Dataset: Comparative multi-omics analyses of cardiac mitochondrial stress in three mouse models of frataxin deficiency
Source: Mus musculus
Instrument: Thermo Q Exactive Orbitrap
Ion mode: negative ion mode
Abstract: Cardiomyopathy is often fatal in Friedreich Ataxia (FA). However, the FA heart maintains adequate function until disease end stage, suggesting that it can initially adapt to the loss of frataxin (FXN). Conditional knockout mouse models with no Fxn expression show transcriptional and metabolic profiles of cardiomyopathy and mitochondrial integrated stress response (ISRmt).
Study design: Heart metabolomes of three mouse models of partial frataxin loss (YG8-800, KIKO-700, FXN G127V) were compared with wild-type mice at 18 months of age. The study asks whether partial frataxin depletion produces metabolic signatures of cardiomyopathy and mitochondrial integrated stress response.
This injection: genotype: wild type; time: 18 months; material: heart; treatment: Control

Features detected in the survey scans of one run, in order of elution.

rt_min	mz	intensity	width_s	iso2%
0.20	147.946	3.2e4	50	-
0.22	114.936	1.7e5	117	-
0.27	116.934	9.2e4	20	-
0.31	150.001	1.1e5	405	-
0.31	125.900	2.0e4	79	-
0.38	220.913	4.8e4	60	-
0.40	167.837	1.9e4	32	-
0.51	151.009	2.7e4	16	-
0.60	109.000	6.2e4	55	-
0.64	201.113	2.1e4	52	-
0.76	149.988	8.3e4	63	-
0.91	151.008	2.6e4	36	-
1.11	151.009	2.2e4	12	-
1.20	149.945	3.5e4	38	-
1.25	150.044	2.7e4	9	-
1.34	204.913	2.2e4	89	-
1.50	108.974	2.5e4	191	-
1.50	224.013	2.3e4	155	-
1.56	151.008	3.0e4	103	-
1.59	138.031	2.8e4	69	-
1.61	109.000	6.0e4	66	-
1.61	182.988	4.2e4	144	-
1.68	149.988	8.2e4	55	-
1.72	177.048	2.0e4	82	-
1.81	165.041	1.8e5	15	-
1.81	149.989	8.7e4	11	-
1.81	74.962	2.5e4	281	-
1.81	169.834	2.5e4	68	-
1.81	241.056	2.3e4	24	-
1.83	149.946	3.3e4	26	-
1.86	313.078	9.0e4	22	-
1.86	412.966	5.8e4	9	-
1.86	437.240	5.8e4	11	-
1.86	410.221	4.5e4	9	-
1.86	368.976	2.5e4	9	-
1.86	166.040	2.0e4	9	-
1.88	329.047	4.3e4	12	-
1.88	362.970	3.8e4	8	-
1.88	473.218	2.4e4	12	-
1.88	205.160	2.2e4	34	-
